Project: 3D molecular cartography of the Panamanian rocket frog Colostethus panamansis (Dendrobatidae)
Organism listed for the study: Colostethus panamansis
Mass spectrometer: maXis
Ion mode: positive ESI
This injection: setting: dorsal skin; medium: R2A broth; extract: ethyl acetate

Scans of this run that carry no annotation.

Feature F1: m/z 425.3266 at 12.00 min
423.3405 / 50, 423.2669 / 53, 411.2924 / 49,
381.3468 / 100, 329.3109 / 61, 288.0674 / 55,
278.1805 / 49, 265.0796 / 56, 257.2196 / 70,
241.1277 / 50, 225.1748 / 56, 209.1047 / 56,
200.1525 / 48, 196.1566 / 46, 196.1017 / 57,
179.9648 / 47, 175.0014 / 74, 171.0415 / 53,
158.1319 / 48, 149.0453 / 73, 133.1075 / 59,
130.0691 / 74, 123.0619 / 65, 120.0932 / 51,
116.9274 / 63, 111.1394 / 62, 109.1148 / 52,
101.0720 / 81

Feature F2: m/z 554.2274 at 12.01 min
373.1396 / 7, 371.1566 / 10, 359.0844 / 12,
357.1218 / 18, 356.1235 / 28, 355.1238 / 100,
303.0653 / 14, 301.1049 / 11, 300.1055 / 19,
299.1063 / 76, 297.1253 / 5, 287.0509 / 8,
286.0536 / 7, 285.0517 / 45, 281.0915 / 14,
269.0208 / 8, 268.0398 / 5, 267.0384 / 12,
227.0731 / 11, 226.0764 / 12, 225.0763 / 72,
224.0966 / 15, 223.0960 / 87, 207.0614 / 7,
167.0800 / 5

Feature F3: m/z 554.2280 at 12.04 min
374.1349 / 4, 373.1384 / 12, 371.1565 / 14,
359.0843 / 12, 357.1238 / 19, 356.1230 / 33,
355.1228 / 100, 304.0700 / 5, 303.0657 / 17,
301.1023 / 14, 300.1064 / 23, 299.1067 / 96,
297.1265 / 5, 287.0466 / 9, 286.0536 / 14,
285.0517 / 65, 283.0840 / 5, 282.0931 / 6,
281.0959 / 25, 269.0179 / 5, 267.0392 / 18,
227.0702 / 13, 226.0744 / 11, 225.0762 / 85,
224.0977 / 22, 223.0970 / 98, 207.0650 / 6,
167.0807 / 7

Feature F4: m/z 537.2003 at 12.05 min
493.3305 / 6, 485.3880 / 12, 461.3411 / 11,
373.1501 / 6, 359.0744 / 11, 356.1138 / 14,
355.1254 / 46, 309.3799 / 6, 304.0756 / 9,
303.0615 / 11, 299.3543 / 20, 299.1007 / 25,
287.0756 / 6, 287.0445 / 6, 286.0515 / 7,
285.0527 / 33, 283.3274 / 24, 283.0707 / 8,
282.3221 / 100, 281.3291 / 26, 281.0857 / 9,
255.1344 / 7, 227.0558 / 7, 225.0758 / 20,
224.0930 / 7, 223.0947 / 17, 118.0738 / 6,
111.1291 / 6

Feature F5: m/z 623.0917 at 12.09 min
559.1081 / 4, 558.1000 / 41, 541.0924 / 12,
540.0880 / 100, 478.0638 / 31, 476.0667 / 23,
458.0511 / 7, 456.0555 / 18, 416.0385 / 13,
414.0411 / 16, 396.0281 / 6, 394.0279 / 19,
354.0038 / 6, 352.0082 / 7, 350.0161 / 6,
333.9989 / 5, 332.0048 / 19, 330.0069 / 12,
291.9821 / 5, 274.9727 / 5, 269.9755 / 5,
229.0072 / 5

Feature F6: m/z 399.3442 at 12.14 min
397.3697 / 56, 364.3279 / 33, 363.3376 / 37,
361.2062 / 42, 353.2655 / 37, 336.2770 / 57,
311.3338 / 50, 291.2169 / 100, 285.0819 / 37,
273.2023 / 37, 263.0999 / 41, 235.1853 / 32,
205.1873 / 39, 198.1085 / 41, 197.1001 / 44,
193.0899 / 32, 193.0405 / 34, 183.1647 / 38,
183.1025 / 32, 179.1235 / 35, 156.8932 / 32,
153.8870 / 31, 152.0988 / 39, 145.1226 / 43,
118.9218 / 50, 116.0813 / 35, 105.0818 / 43,
103.0270 / 37

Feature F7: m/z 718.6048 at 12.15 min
580.6196 / 6, 579.6078 / 11, 578.6081 / 37,
577.6041 / 100, 576.5901 / 16, 575.5898 / 27,
375.3318 / 5, 339.3398 / 6, 308.3393 / 5,
267.2969 / 5, 265.2947 / 6, 239.2776 / 4,
109.1154 / 6, 96.1059 / 4, 95.0973 / 5

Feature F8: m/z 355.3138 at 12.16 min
353.2029 / 37, 337.3190 / 41, 313.2276 / 47,
311.2434 / 52, 309.2674 / 38, 275.1033 / 51,
266.2150 / 51, 265.1387 / 39, 263.1006 / 50,
256.0783 / 47, 253.1938 / 80, 228.0632 / 39,
221.1588 / 42, 212.1858 / 35, 210.0903 / 39,
195.1822 / 61, 193.1631 / 50, 193.1182 / 41,
179.0724 / 61, 165.0227 / 39, 147.1376 / 42,
132.1187 / 39, 118.9861 / 54, 106.0676 / 100

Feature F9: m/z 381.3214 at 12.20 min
337.2906 / 19, 336.2809 / 83, 333.2489 / 10,
321.1812 / 10, 315.2950 / 11, 310.2271 / 13,
301.1625 / 17, 293.2280 / 15, 292.2069 / 10,
291.2156 / 100, 279.2124 / 12, 236.1636 / 28,
234.1503 / 35, 221.1269 / 11, 206.1556 / 12,
204.0292 / 13, 196.1684 / 11, 180.1252 / 15,
178.1077 / 15, 170.0665 / 10, 168.1492 / 10,
157.1547 / 21, 137.0845 / 14, 126.1066 / 16,
119.0898 / 10, 118.1010 / 11, 112.0888 / 16,
109.1229 / 13

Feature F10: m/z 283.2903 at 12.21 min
281.2912 / 25, 281.1799 / 21, 281.1459 / 38,
266.1077 / 20, 263.1787 / 23, 238.1763 / 22,
236.1777 / 20, 225.1882 / 67, 222.1456 / 20,
216.1415 / 21, 211.1703 / 25, 210.1622 / 52,
201.2284 / 46, 195.1304 / 24, 176.1080 / 29,
168.1262 / 34, 163.1261 / 24, 135.1281 / 29,
134.1146 / 100, 133.9359 / 20, 131.0980 / 21,
110.1206 / 26, 109.1153 / 21, 95.0997 / 30

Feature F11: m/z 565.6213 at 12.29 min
563.4699 / 10, 532.2591 / 6, 516.3980 / 6,
444.2866 / 6, 399.3773 / 5, 395.3283 / 6,
362.2111 / 5, 359.2402 / 5, 328.3985 / 14,
327.3816 / 7, 327.3528 / 9, 326.0565 / 7,
311.3616 / 25, 310.3551 / 100, 309.3680 / 15,
304.1299 / 5, 300.3578 / 11, 299.3486 / 20,
283.3211 / 33, 282.3198 / 88, 281.3362 / 25,
251.2065 / 6, 234.0503 / 6, 232.1561 / 6,
217.1079 / 6, 170.8853 / 5, 147.1200 / 6,
143.1852 / 6

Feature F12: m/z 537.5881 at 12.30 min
503.4040 / 4, 485.3773 / 7, 461.3382 / 7,
327.2590 / 5, 299.3533 / 18, 285.0808 / 4,
283.3297 / 19, 282.3204 / 100, 281.3358 / 13,
133.0070 / 5

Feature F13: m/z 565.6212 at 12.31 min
563.4312 / 8, 561.4128 / 6, 548.3597 / 6,
446.9426 / 6, 433.2998 / 7, 409.3608 / 6,
327.3842 / 23, 313.2511 / 8, 312.3634 / 12,
311.3587 / 24, 310.3564 / 100, 309.3719 / 20,
300.3619 / 8, 299.3509 / 10, 291.0498 / 7,
289.1290 / 6, 283.3271 / 14, 282.3191 / 89,
281.3205 / 8, 238.1383 / 6, 237.1126 / 6,
225.2575 / 7, 209.1138 / 6, 207.1676 / 6,
185.1077 / 7, 165.0712 / 6, 154.1104 / 6,
123.1320 / 6

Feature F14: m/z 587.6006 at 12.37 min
558.1311 / 100, 541.3547 / 66, 476.0588 / 77,
445.1854 / 62, 435.2843 / 61, 428.2979 / 84,
396.3375 / 72, 394.0345 / 68, 386.3044 / 61,
367.2288 / 66, 363.1645 / 61, 352.0228 / 91,
325.1255 / 88, 319.1009 / 57, 312.1891 / 61,
283.3135 / 61, 259.2070 / 66, 259.0967 / 57,
249.1994 / 77, 219.1672 / 58, 179.0580 / 91,
178.1375 / 66, 174.1630 / 70, 155.0962 / 58,
136.1331 / 66, 133.1020 / 81, 120.0961 / 61,
113.0732 / 73

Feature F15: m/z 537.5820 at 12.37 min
537.5898 / 7, 535.4139 / 5, 520.2394 / 4,
497.3026 / 4, 486.3783 / 4, 469.3659 / 4,
462.3717 / 6, 462.3412 / 5, 461.3382 / 6,
388.2605 / 4, 300.3569 / 8, 299.3480 / 9,
297.3338 / 4, 287.0539 / 4, 285.0711 / 5,
284.3424 / 6, 283.3244 / 31, 283.0687 / 9,
282.3231 / 100, 281.3395 / 26, 245.1705 / 5,
240.1746 / 4, 237.1387 / 6, 237.0423 / 5,
205.1948 / 4, 177.1095 / 5, 152.1023 / 4

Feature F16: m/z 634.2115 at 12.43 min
374.1507 / 13, 373.1458 / 14, 372.1557 / 15,
361.0766 / 21, 360.0831 / 22, 359.1219 / 20,
358.1229 / 100, 357.1207 / 91, 356.1244 / 32,
355.1239 / 28, 302.1041 / 27, 301.1023 / 40,
300.1106 / 23, 299.1093 / 39, 288.0509 / 26,
287.0513 / 37, 286.0532 / 23, 285.0522 / 27,
283.0882 / 13, 282.0901 / 14, 269.0329 / 20,
267.0385 / 15, 229.0638 / 15, 227.0723 / 31,
226.0925 / 21, 225.0899 / 43, 224.0969 / 38,
223.0990 / 54

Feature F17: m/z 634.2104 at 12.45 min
373.1584 / 15, 362.0918 / 16, 361.0804 / 26,
360.0867 / 29, 359.1191 / 30, 358.1237 / 59,
357.1195 / 100, 356.1211 / 43, 355.1246 / 31,
303.0648 / 14, 302.1069 / 32, 301.1096 / 38,
300.1052 / 32, 299.1077 / 31, 289.0581 / 16,
288.0544 / 12, 287.0537 / 42, 286.0534 / 22,
285.0492 / 29, 284.0917 / 14, 283.0941 / 17,
269.0385 / 16, 267.0394 / 13, 227.0753 / 26,
226.0985 / 26, 225.0921 / 36, 224.0951 / 25,
223.0950 / 49

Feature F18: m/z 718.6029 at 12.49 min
716.6500 / 8, 619.5184 / 9, 579.6424 / 8,
579.6076 / 9, 579.5742 / 8, 578.6157 / 42,
577.6044 / 100, 575.5959 / 46, 543.4039 / 8,
448.2432 / 8, 413.4202 / 8, 374.2701 / 9,
340.3441 / 8, 311.1788 / 7, 308.3289 / 7,
305.3264 / 9, 293.1544 / 8, 251.2748 / 8,
249.1160 / 8, 221.1200 / 8, 218.1072 / 9,
217.0286 / 9, 215.1530 / 9, 133.1105 / 10,
111.1367 / 8, 109.1348 / 8, 109.1156 / 13,
95.0979 / 13

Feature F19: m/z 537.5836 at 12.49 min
461.3418 / 6, 299.3521 / 17, 285.0908 / 5,
283.3259 / 33, 282.3225 / 100, 281.3369 / 16

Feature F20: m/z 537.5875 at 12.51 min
535.4341 / 5, 486.3881 / 4, 485.3794 / 6,
461.3371 / 7, 304.0305 / 4, 300.3513 / 7,
299.3511 / 24, 284.3373 / 7, 283.3270 / 30,
282.3212 / 100, 281.3354 / 7, 177.1424 / 5,
134.0974 / 5

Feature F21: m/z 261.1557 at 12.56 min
245.1163 / 45, 219.1930 / 53, 204.1348 / 43,
186.0724 / 52, 179.1393 / 64, 169.1033 / 43,
156.1194 / 100, 152.0485 / 50, 147.1110 / 44,
142.0871 / 52, 136.1085 / 57, 128.0519 / 70,
109.0793 / 59, 108.0696 / 43

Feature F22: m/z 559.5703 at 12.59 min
518.9724 / 55, 503.3624 / 67, 502.4737 / 52,
444.4055 / 52, 403.2807 / 71, 361.0900 / 73,
355.1861 / 87, 355.1271 / 74, 323.1529 / 71,
304.1061 / 58, 271.1588 / 53, 270.0138 / 68,
266.1159 / 70, 261.1864 / 52, 257.1652 / 60,
252.0912 / 50, 251.2219 / 57, 239.0408 / 56,
236.1454 / 51, 229.1253 / 54, 217.0834 / 69,
175.1653 / 52, 169.1179 / 51, 158.1437 / 56,
151.0978 / 53, 138.1261 / 54, 133.1119 / 55,
111.1020 / 100

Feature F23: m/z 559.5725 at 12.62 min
557.4931 / 57, 541.4586 / 50, 529.3519 / 59,
517.3511 / 67, 472.3241 / 48, 405.2242 / 47,
364.3288 / 52, 357.1670 / 78, 327.1707 / 56,
323.2011 / 70, 310.2303 / 47, 299.1013 / 100,
291.0816 / 52, 287.1407 / 47, 261.1874 / 61,
261.0875 / 56, 256.1640 / 70, 249.1687 / 52,
173.1104 / 76, 139.0965 / 99, 120.0986 / 46

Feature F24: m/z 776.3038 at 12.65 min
430.1550 / 14, 429.1497 / 25, 375.1346 / 9,
373.1474 / 12, 372.1573 / 13, 371.1592 / 18,
360.0859 / 22, 359.0856 / 39, 357.1250 / 13,
356.1242 / 32, 355.1245 / 100, 303.0684 / 6,
301.1028 / 9, 300.1076 / 14, 299.1087 / 48,
298.1304 / 5, 297.1242 / 12, 287.0495 / 5,
286.0555 / 10, 285.0536 / 24, 281.0909 / 15,
239.1304 / 6, 225.0813 / 15, 224.1009 / 11,
223.0965 / 25, 167.0783 / 5, 147.0877 / 6,
121.1221 / 5

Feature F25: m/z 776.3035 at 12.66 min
431.1537 / 7, 430.1487 / 8, 429.1574 / 20,
415.1022 / 5, 373.1449 / 8, 372.1642 / 12,
371.1557 / 33, 361.0769 / 10, 360.0810 / 12,
359.0812 / 42, 358.1264 / 7, 357.1169 / 12,
356.1289 / 25, 355.1234 / 100, 341.0711 / 7,
303.0655 / 9, 301.1032 / 10, 300.1079 / 13,
299.1069 / 63, 297.1255 / 8, 287.0591 / 6,
285.0515 / 24, 281.0910 / 5, 226.0787 / 7,
225.0795 / 17, 224.0991 / 7, 223.0986 / 31,
167.0781 / 13

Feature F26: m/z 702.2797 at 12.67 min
700.6535 / 9, 433.4392 / 8, 429.1448 / 16,
375.1332 / 8, 373.1314 / 18, 371.1550 / 31,
361.0724 / 19, 360.0774 / 12, 359.0795 / 64,
357.1285 / 14, 356.1218 / 20, 355.1217 / 100,
301.0470 / 8, 300.1074 / 21, 299.1059 / 60,
285.0518 / 30, 283.0590 / 9, 281.0832 / 8,
267.0349 / 12, 255.0579 / 8, 227.0612 / 8,
226.0679 / 11, 225.0778 / 14, 224.0993 / 24,
223.0946 / 71, 195.1316 / 11, 177.1324 / 9,
115.0948 / 14

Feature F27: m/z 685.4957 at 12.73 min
682.3814 / 100, 665.5452 / 71, 620.1002 / 43,
553.4134 / 89, 536.2551 / 51, 496.3314 / 41,
452.2679 / 48, 440.2677 / 51, 425.2096 / 47,
421.4317 / 43, 406.9900 / 45, 397.1116 / 44,
373.1235 / 43, 360.3052 / 50, 309.1769 / 46,
283.2925 / 43, 282.3188 / 78, 267.1449 / 44,
265.1447 / 40, 264.3063 / 49, 226.0842 / 81,
225.0935 / 65, 215.1846 / 41, 209.1075 / 48,
205.2197 / 45, 204.1329 / 57, 167.0697 / 44,
163.1714 / 40

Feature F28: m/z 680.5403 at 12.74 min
678.5486 / 6, 678.4137 / 8, 677.5597 / 18,
677.5281 / 11, 664.5571 / 29, 663.5520 / 41,
633.5768 / 6, 608.4805 / 26, 607.4792 / 98,
591.3416 / 9, 553.4250 / 7, 552.4144 / 23,
551.4087 / 100, 503.3788 / 6, 497.3466 / 18,
496.3452 / 28, 495.3401 / 81, 493.3300 / 6,
449.3424 / 9, 440.2672 / 10, 439.2592 / 11,
397.1826 / 7, 367.2343 / 6, 365.2103 / 7,
357.0710 / 6, 209.1484 / 7, 115.0930 / 6,
99.0968 / 8

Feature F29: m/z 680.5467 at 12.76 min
678.3321 / 7, 677.5569 / 10, 664.5479 / 14,
663.5515 / 43, 631.4985 / 7, 609.4915 / 7,
608.4856 / 38, 607.4803 / 76, 553.4069 / 10,
552.4111 / 30, 551.4108 / 100, 545.5050 / 5,
497.3491 / 9, 496.3477 / 42, 495.3405 / 92,
492.3308 / 5, 464.1672 / 5, 440.2729 / 12,
439.2633 / 14, 408.0323 / 5, 383.1928 / 6,
346.0843 / 5, 335.2743 / 5, 329.2243 / 5,
173.1534 / 5, 167.1781 / 7, 152.0654 / 5,
123.0628 / 5

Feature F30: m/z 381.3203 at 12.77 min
364.2888 / 8, 356.7841 / 10, 337.2880 / 24,
336.2781 / 100, 322.2621 / 17, 306.2577 / 9,
293.2334 / 8, 292.2143 / 17, 291.2167 / 54,
288.1405 / 9, 282.2833 / 10, 279.2072 / 19,
267.0968 / 9, 263.1787 / 11, 261.2014 / 10,
251.1710 / 10, 237.1458 / 9, 236.1629 / 18,
235.1561 / 21, 234.1484 / 77, 225.1899 / 26,
217.1571 / 10, 209.1085 / 8, 208.1298 / 9,
179.1500 / 9, 164.1267 / 10, 149.0801 / 11,
109.0965 / 14

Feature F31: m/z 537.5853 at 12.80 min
299.3499 / 19, 283.3238 / 18, 282.3203 / 100,
281.3401 / 12

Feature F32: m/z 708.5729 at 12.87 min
708.5631 / 14, 551.4168 / 24, 496.3519 / 19,
432.1538 / 20, 431.1496 / 31, 375.1349 / 13,
374.1557 / 14, 373.1549 / 14, 363.0749 / 17,
362.0802 / 19, 361.0835 / 26, 359.1185 / 25,
358.1273 / 17, 357.1223 / 100, 356.1242 / 31,
355.1280 / 26, 345.0652 / 14, 344.0632 / 15,
343.0696 / 16, 303.1054 / 21, 302.1088 / 20,
301.1032 / 33, 299.1080 / 19, 285.0504 / 20,
226.0808 / 24, 225.1019 / 27, 224.0948 / 16,
223.0957 / 25

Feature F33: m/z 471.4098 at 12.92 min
469.2761 / 100, 439.2331 / 26, 397.2367 / 35,
393.1877 / 33, 381.1719 / 37, 370.1510 / 32,
347.1165 / 32, 331.2244 / 28, 312.1945 / 25,
311.2079 / 40, 282.3191 / 26, 267.2083 / 26,
266.2463 / 25, 263.1244 / 30, 222.1324 / 27,
208.0538 / 26, 191.1740 / 43, 189.1363 / 34,
184.0654 / 25, 174.1574 / 28, 173.1593 / 37,
165.1010 / 39, 159.0610 / 34, 146.8670 / 29,
143.0887 / 32, 140.1319 / 40, 139.1304 / 33,
131.1071 / 34

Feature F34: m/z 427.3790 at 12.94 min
425.3557 / 47, 382.3288 / 55, 382.2318 / 78,
381.3401 / 100, 380.2691 / 56, 364.2192 / 52,
363.3047 / 52, 351.1165 / 49, 326.0937 / 57,
299.2120 / 51, 280.1963 / 57, 278.2144 / 48,
274.1588 / 46, 265.1467 / 65, 264.2418 / 50,
248.1320 / 46, 236.0883 / 49, 223.0459 / 46,
222.1446 / 61, 209.1161 / 59, 201.1526 / 46,
181.0955 / 56, 180.1440 / 47, 167.1334 / 45,
137.1151 / 48, 135.1011 / 46, 121.0870 / 59,
100.0919 / 81

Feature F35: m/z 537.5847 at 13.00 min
300.3569 / 4, 299.3480 / 14, 283.3246 / 23,
282.3220 / 100, 281.3394 / 13, 207.1256 / 5

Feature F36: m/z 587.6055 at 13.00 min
585.5267 / 100, 585.3783 / 36, 584.3678 / 55,
571.5775 / 51, 499.3105 / 32, 496.4339 / 31,
467.2623 / 31, 451.0738 / 30, 450.4142 / 48,
442.3541 / 35, 333.1577 / 36, 323.1934 / 32,
309.1830 / 39, 296.0927 / 31, 289.2932 / 30,
279.2038 / 49, 269.0408 / 44, 257.0946 / 32,
253.1494 / 31, 239.0958 / 33, 231.0544 / 41,
218.9460 / 32, 205.2226 / 33, 195.0909 / 43,
179.0972 / 32, 138.9207 / 31, 123.0600 / 42,
100.0964 / 54

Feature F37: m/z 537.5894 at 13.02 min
461.3270 / 5, 299.3494 / 17, 284.3339 / 6,
283.3271 / 13, 282.3230 / 100, 281.3381 / 24

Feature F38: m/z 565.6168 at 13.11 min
487.4583 / 6, 477.2951 / 8, 477.2707 / 6,
473.5463 / 6, 448.3723 / 6, 419.3391 / 6,
337.2162 / 6, 327.3756 / 12, 317.1941 / 6,
311.3589 / 22, 310.3571 / 100, 310.2909 / 6,
309.3739 / 13, 299.3481 / 12, 295.1962 / 9,
291.2342 / 7, 283.3282 / 23, 282.3191 / 72,
281.3388 / 12, 253.1414 / 9, 252.1553 / 7,
247.0538 / 6, 207.1250 / 9, 181.1042 / 6,
173.1130 / 8, 121.0825 / 13, 111.0612 / 7,
95.0951 / 6

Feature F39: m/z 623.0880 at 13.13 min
620.4850 / 8, 602.1096 / 6, 558.1013 / 32,
541.0875 / 18, 540.0877 / 100, 520.0976 / 5,
479.0692 / 6, 479.0461 / 5, 478.0627 / 44,
476.0655 / 28, 456.0530 / 26, 417.0210 / 6,
416.0306 / 9, 414.0494 / 8, 394.0374 / 18,
374.0105 / 5, 372.0297 / 6, 354.9895 / 5,
352.9936 / 6, 352.0128 / 16, 350.0187 / 5,
332.0050 / 22, 330.0092 / 9, 290.9670 / 8,
287.9886 / 8, 269.9756 / 5, 269.0253 / 4,
168.0276 / 6

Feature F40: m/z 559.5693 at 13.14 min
557.5710 / 42, 524.4270 / 56, 521.0857 / 41,
516.4172 / 55, 501.4763 / 43, 469.3298 / 54,
456.2784 / 72, 385.2399 / 68, 357.2097 / 100,
357.1190 / 51, 350.0930 / 62, 339.3380 / 56,
335.2430 / 50, 322.0733 / 54, 319.2411 / 42,
302.1382 / 40, 247.0516 / 57, 227.0764 / 76,
225.0921 / 50, 210.1112 / 48, 206.1034 / 45,
198.0428 / 50, 162.0474 / 48, 151.0923 / 52,
137.0779 / 89, 133.0005 / 63, 128.0953 / 43,
125.0943 / 42

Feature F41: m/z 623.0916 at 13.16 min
621.5004 / 9, 620.4531 / 13, 619.5157 / 7,
559.1012 / 7, 558.0986 / 50, 541.0910 / 20,
540.0870 / 100, 533.3524 / 7, 478.0641 / 46,
476.0616 / 14, 458.0450 / 9, 457.0357 / 7,
456.0689 / 13, 416.0383 / 13, 414.0421 / 27,
394.0370 / 24, 373.0045 / 10, 352.9939 / 8,
352.0090 / 16, 333.9962 / 9, 332.0140 / 12,
330.0076 / 14, 291.9896 / 8, 285.9974 / 8,
274.9680 / 9, 146.0225 / 7, 131.0277 / 9,
109.1229 / 8

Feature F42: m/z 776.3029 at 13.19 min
773.7383 / 10, 719.6053 / 9, 429.1521 / 27,
417.0981 / 7, 373.1469 / 17, 372.1530 / 8,
371.9576 / 7, 371.1613 / 15, 360.0800 / 11,
359.0782 / 21, 357.1172 / 10, 356.1220 / 29,
355.1230 / 100, 303.0654 / 11, 300.1121 / 7,
299.1047 / 44, 297.1237 / 11, 287.2679 / 9,
285.0497 / 15, 281.0955 / 12, 225.0746 / 9,
223.0970 / 15, 204.1579 / 7, 168.0807 / 10,
167.0825 / 13, 165.0223 / 9, 149.0679 / 9,
123.0590 / 14

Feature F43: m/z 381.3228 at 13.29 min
337.2862 / 12, 336.2793 / 100, 323.2126 / 9,
322.2604 / 17, 291.2149 / 67, 279.2122 / 26,
273.2020 / 8, 264.2076 / 11, 261.2042 / 7,
236.1675 / 10, 235.1435 / 7, 234.1480 / 47,
225.1923 / 14, 224.1301 / 18, 182.1379 / 9,
180.1307 / 13, 179.1391 / 7, 178.1572 / 7,
178.1120 / 7, 176.0912 / 12, 151.1325 / 9,
135.1358 / 7, 128.1195 / 9, 126.1096 / 11,
124.0776 / 7, 121.0829 / 8, 112.0748 / 7,
111.1025 / 10

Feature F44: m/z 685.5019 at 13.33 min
683.4894 / 60, 683.4073 / 100, 682.3844 / 63,
666.5418 / 64, 637.3979 / 58, 562.2805 / 55,
552.4096 / 78, 509.3030 / 66, 497.3501 / 66,
431.4430 / 52, 431.1384 / 60, 359.1138 / 53,
355.1431 / 53, 352.0593 / 66, 328.1884 / 59,
327.0106 / 54, 325.1660 / 63, 265.1749 / 51,
255.0973 / 51, 249.0606 / 52, 232.1571 / 57,
224.1826 / 52, 219.0351 / 54, 200.1358 / 57,
197.1061 / 58, 138.0822 / 55, 123.0937 / 61,
117.1060 / 51

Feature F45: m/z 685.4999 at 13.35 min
683.4749 / 67, 665.5516 / 42, 647.0988 / 35,
644.4854 / 44, 600.2114 / 51, 593.2701 / 40,
553.4316 / 100, 552.4084 / 63, 540.3524 / 42,
496.3442 / 42, 440.2763 / 46, 386.1562 / 38,
377.9998 / 35, 324.0189 / 37, 318.1887 / 44,
309.1980 / 40, 309.1554 / 38, 306.2142 / 36,
289.0548 / 36, 285.0557 / 47, 265.2006 / 38,
241.1434 / 36, 233.2585 / 42, 233.1873 / 51,
226.0828 / 35, 183.8331 / 49, 171.1646 / 41,
153.1133 / 46

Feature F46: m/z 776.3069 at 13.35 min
503.1848 / 9, 446.1902 / 5, 445.1892 / 8,
431.1568 / 6, 429.1540 / 22, 415.1025 / 10,
374.1521 / 6, 373.1320 / 8, 372.1645 / 5,
371.1570 / 20, 360.0829 / 12, 359.0801 / 32,
358.1180 / 6, 357.1241 / 17, 356.1242 / 25,
355.1243 / 100, 341.0719 / 11, 303.0602 / 6,
301.1083 / 7, 300.1105 / 9, 299.1061 / 34,
298.1317 / 5, 297.1255 / 6, 285.0553 / 21,
281.0999 / 7, 225.0737 / 10, 223.0955 / 41,
167.0774 / 8

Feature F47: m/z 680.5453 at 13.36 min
678.5110 / 7, 677.5309 / 6, 677.3986 / 5,
664.5617 / 14, 663.5490 / 35, 609.4756 / 9,
608.4799 / 13, 607.4874 / 50, 553.4174 / 12,
552.4169 / 30, 551.4108 / 66, 496.3406 / 31,
495.3420 / 100, 477.1016 / 5, 439.2701 / 20,
396.3415 / 5, 383.2055 / 6, 363.2208 / 7,
329.1482 / 5, 279.1822 / 5, 265.1119 / 6,
247.0632 / 7, 239.1325 / 5, 223.0995 / 6,
203.0948 / 5, 133.1033 / 5, 123.0572 / 8,
117.1088 / 6

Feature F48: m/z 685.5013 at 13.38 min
645.3165 / 28, 627.3115 / 30, 609.4930 / 34,
555.3632 / 29, 553.4119 / 48, 551.4033 / 29,
512.2473 / 29, 496.3380 / 100, 470.2316 / 28,
458.2068 / 30, 441.0822 / 28, 440.2703 / 38,
439.2712 / 31, 435.1849 / 28, 430.2423 / 29,
417.1531 / 38, 408.7295 / 34, 383.2030 / 45,
363.0816 / 28, 332.1129 / 28, 318.1702 / 29,
299.1010 / 31, 282.2115 / 30, 269.1827 / 35,
223.0971 / 33, 216.1241 / 37, 185.1080 / 39,
167.0027 / 27

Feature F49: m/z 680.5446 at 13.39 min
664.5660 / 21, 663.5541 / 53, 608.4769 / 40,
607.4802 / 89, 591.3549 / 5, 553.4131 / 10,
552.4185 / 31, 551.4120 / 100, 497.3474 / 5,
496.3426 / 36, 495.3427 / 78, 439.2692 / 26

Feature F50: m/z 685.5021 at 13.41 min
683.6164 / 36, 682.4356 / 28, 609.4891 / 55,
608.4719 / 33, 559.6072 / 33, 554.4188 / 35,
553.4220 / 100, 552.4178 / 35, 539.4310 / 29,
497.3396 / 67, 496.3374 / 78, 494.3689 / 29,
415.2462 / 28, 369.2437 / 23, 350.2717 / 37,
312.3126 / 24, 311.1794 / 28, 307.2283 / 29,
295.1842 / 29, 275.1001 / 24, 268.2093 / 24,
267.1544 / 30, 266.1082 / 24, 231.1761 / 29,
204.0965 / 23, 163.0949 / 33, 119.1010 / 26,
117.1069 / 24

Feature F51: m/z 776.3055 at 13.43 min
445.1880 / 9, 431.1565 / 5, 430.1513 / 9,
429.1531 / 22, 415.0964 / 6, 373.1424 / 12,
372.1554 / 8, 371.1574 / 30, 361.0774 / 11,
360.0840 / 15, 359.0827 / 48, 357.1208 / 14,
356.1237 / 30, 355.1237 / 100, 341.0694 / 8,
303.0671 / 7, 301.1028 / 9, 300.1076 / 14,
299.1060 / 53, 297.1269 / 10, 286.0543 / 5,
285.0530 / 23, 281.0924 / 8, 267.0367 / 6,
225.0794 / 15, 224.0956 / 6, 223.0963 / 30,
167.0795 / 12
